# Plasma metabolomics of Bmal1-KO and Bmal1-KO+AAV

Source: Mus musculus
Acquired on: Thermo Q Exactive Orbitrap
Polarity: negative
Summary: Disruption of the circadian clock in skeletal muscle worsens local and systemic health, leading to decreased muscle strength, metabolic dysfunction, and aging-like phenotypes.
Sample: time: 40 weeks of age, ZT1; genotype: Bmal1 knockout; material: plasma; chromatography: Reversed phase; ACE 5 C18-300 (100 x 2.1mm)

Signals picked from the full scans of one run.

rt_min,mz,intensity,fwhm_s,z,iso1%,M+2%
0.81,343.901,1.1e5,2,-,-,-
0.81,599.835,1.0e5,2,-,-,-
0.82,409.986,6.4e5,3,-,-,-
0.82,465.948,5.1e5,3,-,-,-
0.82,516.608,4.9e5,3,-,-,-
0.82,226.064,3.6e5,4,-,-,-
0.82,210.954,2.9e5,3,-,-,-
0.82,498.639,2.5e5,5,-,-,-
0.82,527.899,2.4e5,2,-,-,-
0.82,556.598,2.2e5,1,-,-,-
0.82,812.392,2.2e5,3,-,-,-
0.82,636.519,2.2e5,2,-,-,-
0.82,634.524,2.1e5,1,-,-,-
0.82,585.859,2.0e5,1,-,-,-
0.82,259.051,8.6e5,3,-,-,-
0.82,525.903,3.4e5,2,-,-,-
0.82,523.906,3.0e5,1,-,-,-
0.82,583.863,2.6e5,1,-,-,-
0.82,596.532,1.1e5,3,-,-,-
0.82,279.089,4.6e5,1,-,-,-
0.82,204.004,3.2e5,3,-,-,-
0.82,351.957,3.2e5,3,-,-,-
0.82,808.399,2.2e5,3,-,-,-
0.82,583.792,1.9e5,3,-,-,-
0.82,483.918,1.7e5,2,-,-,-
0.83,465.878,4.8e5,3,-,-,-
0.83,423.893,2.5e5,2,-,-,-
0.83,294.000,2.4e5,2,-,-,-
0.83,794.421,1.7e5,3,-,-,-
0.83,641.820,1.5e5,2,-,-,-
0.83,639.754,1.4e5,2,-,-,-
0.83,243.082,1.3e5,1,-,-,-
0.83,302.101,4.9e5,2,-,-,-
0.83,171.006,3.2e5,2,-,-,-
0.83,363.938,2.4e5,3,-,-,-
0.83,220.983,2.2e5,2,-,-,-
0.83,166.044,1.9e5,3,-,-,-
0.83,72.992,1.7e5,7,-,-,-
0.83,90.027,1.7e5,4,-,-,-
0.83,539.810,1.7e5,2,-,-,-
0.83,365.073,1.6e5,3,-,-,-
0.83,541.807,1.5e5,2,-,-,-
0.83,344.101,1.4e5,1,-,-,-
0.83,141.980,1.3e5,2,-,-,-
0.83,258.056,7.9e5,5,-,-,-
0.83,164.039,5.9e5,2,-,-,-
0.83,322.083,3.6e5,1,-,-,-
0.83,121.944,3.5e5,3,-,-,-
0.83,160.061,3.4e5,3,-,-,-
0.83,365.935,2.9e5,2,-,-,-
0.83,581.794,1.8e5,1,-,-,-
0.83,620.546,1.8e5,3,-,-,-
0.83,421.896,1.6e5,2,-,-,-
0.83,618.548,1.5e5,2,-,-,-
0.83,146.966,1.4e5,1,-,-,-
0.83,274.050,1.0e5,1,-,-,-
0.83,307.114,4.8e5,3,-,-,-
0.83,315.093,4.7e5,2,-,-,-
0.83,405.922,4.4e5,3,-,-,-
0.83,120.012,3.4e5,3,-,-,-
0.83,467.875,3.1e5,2,-,-,-
0.83,523.836,3.0e5,2,-,-,-
0.83,463.881,2.9e5,2,-,-,-
0.83,525.833,2.7e5,2,-,-,-
0.83,448.668,2.6e5,5,-,-,-
0.83,481.852,2.4e5,2,-,-,-
0.83,305.979,2.4e5,2,-,-,-
0.83,175.085,2.3e5,2,-,-,-
0.83,220.007,2.0e5,1,-,-,-
0.83,229.047,1.8e5,3,-,-,-
0.83,521.840,1.7e5,2,-,-,-
0.83,483.849,1.7e5,1,-,-,-
0.83,221.997,1.6e5,2,-,-,-
0.83,657.724,1.3e5,1,-,-,-
0.83,479.855,1.3e5,2,-,-,-
0.83,676.508,1.3e5,3,-,-,-
0.83,537.814,1.2e5,1,-,-,-
0.83,585.789,1.2e5,2,-,-,-
0.83,247.040,1.2e5,1,-,-,-
0.83,643.748,1.1e5,1,-,-,-
0.83,239.115,1.1e5,1,-,-,-
0.83,622.543,1.1e5,3,-,-,-
0.83,527.831,9.8e4,1,-,-,-
0.84,212.062,8.4e5,3,-,-,-
0.84,407.919,5.4e5,3,-,-,-
0.84,142.998,4.0e5,2,-,-,-
0.84,409.916,2.8e5,3,-,-,-
0.84,235.062,2.7e5,1,-,-,-
0.84,354.152,2.2e5,2,-,-,-
0.84,599.766,1.4e5,2,-,-,-
0.84,814.389,1.4e5,3,-,-,-
0.84,118.931,1.3e5,5,-,-,-
0.84,579.798,1.2e5,2,-,-,-
0.84,423.031,1.1e5,1,-,-,-
0.84,290.766,1.1e5,1,-,-,-
0.84,187.019,5.6e5,3,-,-,-
0.84,194.985,5.3e5,3,-,-,-
0.84,272.054,3.1e5,3,-,-,-
0.84,248.021,1.8e5,2,-,-,-
0.84,310.903,1.6e5,2,-,-,-
0.84,284.846,1.6e5,4,-,-,-
0.84,597.769,1.3e5,2,-,-,-
0.84,641.751,1.2e5,2,-,-,-
0.84,226.887,1.1e5,3,-,-,-
0.84,367.932,1.0e5,1,-,-,-
0.84,144.030,9.4e4,2,-,-,-
0.84,335.056,9.3e4,1,-,-,-
0.84,196.986,6.3e5,2,-,-,-
0.84,377.085,4.4e5,3,-,-,-
0.84,333.059,3.0e5,6,-,-,-
0.84,212.022,1.9e5,4,-,-,-
0.84,198.983,1.8e5,3,-,-,-
0.84,379.082,1.6e5,2,-,-,-
0.84,244.040,1.2e5,3,-,-,-
0.84,796.419,1.2e5,3,-,-,-
0.84,178.975,1.0e5,2,-,-,-
0.85,201.053,2.5e5,3,-,-,-
0.85,250.946,2.5e5,3,-,-,-
0.85,678.505,1.3e5,3,-,-,-
0.85,359.836,1.1e5,1,-,-,-
0.85,193.991,1.0e5,2,-,-,-
0.85,203.050,1.0e5,2,-,-,-
0.85,368.861,1.0e5,2,-,-,-
0.85,184.863,5.0e5,3,-,-,-
0.85,115.004,3.0e5,3,-,-,-
0.85,306.932,2.4e5,2,-,-,-
0.85,308.098,1.7e5,3,-,-,-
0.85,347.994,1.6e5,2,-,-,-
0.85,252.944,1.5e5,2,-,-,-
0.85,99.008,5.4e5,5,-,-,-
0.85,280.826,3.4e5,5,-,-,-
0.85,452.705,1.2e5,3,-,-,-
0.85,296.801,1.1e5,3,-,-,-
0.85,454.703,1.1e5,3,-,-,-
0.85,111.020,1.1e5,2,-,-,-
0.86,162.839,8.4e5,4,-,-,-
0.86,278.829,6.9e5,5,-,-,-
0.86,242.042,2.1e5,2,-,-,-
0.86,196.842,2.0e5,3,-,-,-
0.86,198.840,1.8e5,2,-,-,-
0.86,186.861,1.8e5,3,-,-,-
0.86,286.843,1.3e5,3,-,-,-
0.86,132.066,1.3e5,2,-,-,-
0.86,204.905,1.2e5,4,-,-,-
0.86,308.906,9.5e4,3,-,-,-
0.86,199.805,6.0e5,4,-,-,-
0.86,140.010,4.0e5,2,-,-,-
0.86,164.836,2.8e5,3,-,-,-
0.86,166.029,2.7e5,3,-,-,-
0.86,559.755,1.7e5,2,-,-,-
0.86,338.784,1.6e5,5,-,-,-
0.86,284.948,1.3e5,1,-,-,-
0.86,100.004,1.3e5,5,-,-,-
0.86,360.704,1.3e5,3,-,-,-
0.86,282.824,9.6e4,3,-,-,-
0.86,326.901,9.2e4,1,-,-,-
0.86,310.927,4.6e5,2,-,-,-
0.86,330.912,2.7e5,3,-,-,-
0.86,294.803,1.8e5,5,-,-,-
0.86,130.022,1.6e5,4,-,-,-
0.86,286.861,1.6e5,5,-,-,-
0.86,155.011,1.5e5,2,-,-,-
0.86,134.895,1.5e5,3,-,-,-
0.86,312.924,1.3e5,2,-,-,-
0.86,394.746,1.3e5,3,-,-,-
0.86,201.802,1.1e5,3,-,-,-
0.86,579.723,9.8e4,2,-,-,-
0.87,274.951,8.6e5,3,-,-,-
0.87,158.033,7.9e5,2,-,-,-
0.87,308.930,5.2e5,3,-,-,-
0.87,503.793,3.2e5,2,-,-,-
0.87,290.925,2.6e5,3,-,-,-
0.87,269.962,2.5e5,2,-,-,-
0.87,336.788,2.3e5,5,-,-,-
0.87,519.768,1.8e5,2,-,-,-
0.87,577.726,1.5e5,2,-,-,-
0.87,351.056,1.4e5,2,-,-,-
0.87,619.710,1.3e5,2,-,-,-
0.87,635.685,1.3e5,2,-,-,-
0.87,348.883,1.3e5,2,-,-,-
0.87,329.918,1.3e5,2,-,-,-
0.87,250.973,1.2e5,2,-,-,-
0.87,499.800,1.1e5,2,-,-,-
0.87,521.765,1.1e5,2,-,-,-
0.87,334.906,1.1e5,2,-,-,-
0.87,565.906,9.2e4,1,-,-,-
0.87,152.048,8.5e5,3,1,5,39
0.87,146.946,6.3e5,6,-,-,-
0.87,97.004,3.8e5,3,-,-,-
0.87,288.928,3.3e5,3,-,-,-
0.87,332.909,3.0e5,3,-,-,-
0.87,327.921,2.9e5,2,-,-,-
0.87,445.835,1.6e5,2,-,-,-
0.87,276.947,1.5e5,2,-,-,-
0.87,517.770,1.5e5,3,-,-,-
0.87,282.982,1.3e5,2,-,-,-
0.87,441.841,1.3e5,2,-,-,-
0.87,575.729,1.3e5,2,-,-,-
0.87,162.077,1.3e5,2,-,-,-
0.87,448.827,1.0e5,2,-,-,-
0.87,459.812,9.6e4,2,-,-,-
0.87,271.959,9.2e4,2,-,-,-
0.87,148.943,2.4e5,5,-,-,-
0.87,325.924,2.3e5,2,-,-,-
0.87,443.838,1.9e5,3,-,-,-
0.87,505.791,1.6e5,2,-,-,-
0.87,334.791,1.6e5,4,-,-,-
0.87,288.858,1.6e5,5,-,-,-
0.87,292.806,1.5e5,5,-,-,-
0.87,312.942,1.2e5,3,-,-,-
0.87,290.973,9.6e4,1,-,-,-
0.87,234.848,9.4e4,5,-,-,-
0.88,501.797,2.8e5,3,-,-,-
0.88,563.749,1.4e5,2,-,-,-
0.88,230.899,1.0e5,3,-,-,-
0.88,142.910,1.0e5,2,-,-,-
0.88,220.871,5.1e5,6,-,-,-
0.88,267.965,2.4e5,3,-,-,-
0.88,561.751,2.3e5,2,-,-,-
0.88,140.913,1.7e5,2,-,-,-
0.88,237.014,1.3e5,4,-,-,-
0.88,344.914,1.2e5,2,-,-,-
0.88,225.024,1.1e5,2,-,-,-
0.88,346.886,1.1e5,2,-,-,-
0.88,206.902,9.6e4,3,-,-,-
0.88,200.965,6.9e5,5,-,-,-
0.88,153.030,5.3e5,3,-,-,-
0.88,276.832,5.2e5,5,-,-,-
0.88,218.874,4.9e5,6,-,-,-
0.88,84.951,3.6e5,3,-,-,-
0.88,110.970,3.2e5,5,-,-,-
0.88,286.955,2.6e5,3,-,-,-
0.89,170.944,1.4e5,5,-,-,-
0.89,289.963,1.2e5,1,-,-,-
0.89,173.007,1.1e5,1,-,-,-
0.89,257.063,1.0e5,2,-,-,-
0.89,174.046,6.0e5,2,-,-,-
0.89,285.083,4.1e5,2,-,-,-
0.89,189.088,2.4e5,3,-,-,-
0.89,222.867,1.9e5,4,-,-,-
0.89,349.919,1.7e5,2,-,-,-
0.89,228.902,1.7e5,5,-,-,-
0.89,278.895,1.1e5,2,-,-,-
0.89,152.002,8.2e5,3,-,-,-
0.89,176.043,4.2e5,2,-,-,-
0.89,71.013,3.3e5,3,-,-,-
0.89,106.022,3.1e5,3,-,-,-
0.89,291.960,1.5e5,2,-,-,-
0.89,189.989,1.3e5,2,-,-,-
0.89,192.033,1.0e5,3,-,-,-
0.90,300.039,2.3e5,5,-,-,-
0.90,220.936,2.0e5,2,-,-,-
0.90,254.981,1.7e5,4,-,-,-
0.90,184.074,1.3e5,2,-,-,-
0.90,222.933,1.0e5,3,-,-,-
0.90,110.975,6.5e5,3,-,-,-
0.90,114.019,1.6e5,4,-,-,-
0.90,347.075,1.5e5,4,-,-,-
0.90,260.071,1.1e5,2,-,-,-
0.90,269.088,9.2e4,2,-,-,-
0.90,228.996,4.5e5,3,-,-,-
0.90,207.004,1.5e5,3,-,-,-
0.90,604.837,1.1e5,3,-,-,-
0.90,554.064,9.7e4,1,-,-,-
0.90,430.144,9.6e4,3,-,-,-
0.91,180.034,2.6e5,3,1,12,-
0.91,183.007,2.0e5,3,-,-,-
0.91,154.919,1.8e5,5,-,-,-
0.91,255.072,1.7e5,2,-,-,-
0.91,546.877,1.6e5,2,-,-,-
0.91,474.124,1.2e5,2,-,-,-
0.91,532.901,2.7e5,3,-,-,-
0.91,590.861,2.4e5,2,-,-,-
0.91,606.834,1.8e5,2,-,-,-
0.91,548.875,1.8e5,2,-,-,-
0.91,394.183,1.7e5,2,-,-,-
0.91,452.142,1.6e5,2,-,-,-
0.91,592.858,1.4e5,2,-,-,-
0.91,648.818,1.2e5,2,-,-,-
0.91,293.069,9.2e4,1,-,-,-
0.91,472.946,6.6e5,2,-,-,-
0.91,474.943,4.4e5,2,-,-,-
0.91,588.862,2.1e5,2,-,-,-
0.91,490.916,1.8e5,3,-,-,-
0.91,319.079,1.2e5,3,-,-,-
0.91,524.896,1.0e5,2,-,-,-
0.92,184.986,4.2e5,2,-,-,-
0.92,530.904,2.6e5,2,-,-,-
0.92,134.894,1.6e5,3,-,-,-
0.92,134.964,1.4e5,2,-,-,-
0.92,166.975,1.2e5,2,-,-,-
0.92,454.959,1.2e5,2,-,-,-
0.92,664.793,9.5e4,1,-,-,-
0.92,450.964,8.6e5,3,1,12,67
0.92,408.979,7.7e5,3,-,-,-
0.92,715.064,4.4e5,2,1,24,-
0.92,466.939,3.3e5,3,1,20,81
0.92,488.919,2.7e5,2,-,-,-
0.92,795.006,1.3e5,2,-,-,-
0.92,526.892,1.1e5,2,-,-,-
0.92,476.941,1.0e5,1,-,-,-
0.92,132.967,4.0e5,3,-,-,-
0.92,386.998,3.1e5,5,-,-,-
0.92,430.960,3.0e5,3,-,-,-
0.92,753.024,2.6e5,2,-,-,-
0.92,731.037,2.2e5,2,1,26,-
0.92,275.054,1.9e5,3,-,-,-
0.92,186.983,1.2e5,2,-,-,-
0.92,521.086,1.2e5,3,-,-,-
0.92,203.067,1.1e5,2,-,-,-
0.92,189.021,1.1e5,1,-,-,-
0.92,320.076,1.1e5,1,-,-,-
0.93,187.047,7.7e5,2,-,-,-
0.93,737.046,3.1e5,2,1,36,-
0.93,508.922,1.9e5,3,-,-,-
0.93,510.920,1.8e5,3,-,-,-
0.93,290.564,1.5e5,2,-,-,-
0.93,432.958,1.2e5,2,-,-,-
0.93,214.703,9.5e4,4,-,-,-
0.93,367.104,7.5e5,2,1,15,-
0.93,298.093,4.6e5,2,-,-,-
0.93,410.977,3.6e5,3,-,-,-
0.93,709.056,3.5e5,2,1,28,-
0.93,223.024,2.1e5,2,-,-,-
0.93,159.077,1.6e5,2,-,-,-
0.93,238.039,1.5e5,2,-,-,-
0.93,388.996,1.4e5,3,-,-,-
0.93,460.061,1.3e5,3,-,-,-
0.93,409.983,1.1e5,2,-,-,-
0.93,482.042,9.2e4,3,-,-,-
0.93,233.077,6.3e5,3,-,-,-
0.93,687.073,4.1e5,3,1,30,-
0.93,985.172,2.6e5,2,1,36,-
0.93,159.011,2.3e5,2,-,-,-
0.93,366.107,1.7e5,2,-,-,-
0.94,263.058,3.5e5,2,-,-,-
0.94,152.986,1.7e5,3,-,-,-
0.94,291.595,1.3e5,1,-,-,-
0.94,238.834,1.0e5,2,-,-,-
0.94,963.193,3.9e5,3,1,34,-
0.94,258.982,2.8e5,4,-,-,-
0.94,349.040,2.5e5,5,-,-,-
0.94,957.181,1.5e5,2,1,54,-
0.94,262.061,1.5e5,1,-,-,-
0.94,433.016,1.4e5,2,-,-,-
0.94,167.046,1.0e5,1,-,-,-
0.94,643.110,7.3e5,12,1,30,-
0.94,665.094,5.9e5,4,1,26,9
0.94,438.078,2.2e5,6,-,-,-
0.94,190.036,1.7e5,4,-,-,-
0.94,979.162,1.5e5,2,-,-,-
0.94,233.026,1.4e5,1,-,-,-
0.94,287.053,7.3e5,3,-,-,-
0.94,377.085,5.8e5,2,1,16,34
0.94,111.020,3.1e5,3,-,-,-
0.94,425.043,2.7e5,4,-,-,-
0.94,194.997,1.1e5,2,-,-,-
0.94,295.091,9.5e4,1,-,-,-
0.94,824.152,9.1e4,2,-,-,-
0.95,403.061,4.8e5,12,-,-,-
0.95,921.233,1.2e5,1,-,-,-
0.95,337.095,1.2e5,3,-,-,-
0.95,174.040,1.2e5,2,-,-,-
0.95,302.056,1.5e5,2,-,-,-
0.95,189.052,1.5e5,3,-,-,-
0.95,758.205,5.8e5,3,1,28,-
0.95,524.075,3.5e5,2,-,-,-
0.95,237.048,3.0e5,3,-,-,-
0.95,277.038,2.3e5,2,-,-,-
0.95,247.976,1.9e5,1,-,-,-
0.95,551.118,1.1e5,2,-,-,-
0.96,160.061,5.5e5,2,-,-,-
0.96,780.189,4.0e5,3,1,29,-
0.96,416.098,1.7e5,8,-,-,-
0.96,177.004,1.3e5,2,-,-,-
0.96,796.161,1.2e5,2,-,-,-
0.96,198.049,1.2e5,2,-,-,-
0.96,188.020,7.0e5,2,-,-,-
0.96,466.117,4.5e5,2,-,-,-
0.96,258.074,4.3e5,2,-,-,-
0.96,373.001,3.7e5,5,-,-,-
0.96,168.036,3.7e5,2,-,-,-
0.96,99.008,3.5e5,5,-,-,-
0.96,229.011,3.5e5,5,-,-,-
0.96,802.168,2.0e5,2,-,-,-
0.96,245.979,2.0e5,2,-,-,-
0.96,374.996,1.4e5,2,-,-,-
0.96,231.009,1.3e5,3,-,-,-
0.96,597.184,1.2e5,2,-,-,-
0.96,208.845,7.3e5,1,-,-,-
0.96,168.857,2.2e5,1,-,-,-
0.96,290.577,2.1e5,1,-,-,-
0.96,166.860,1.6e5,1,-,-,-
0.96,146.946,1.6e5,1,-,-,-
0.96,281.957,1.5e5,1,-,-,-
0.96,158.046,1.5e5,2,-,-,-
0.96,401.951,1.5e5,3,-,-,-
0.96,540.047,1.4e5,2,-,-,-
0.96,211.002,1.3e5,2,-,-,-
0.96,145.014,9.6e4,1,-,-,-
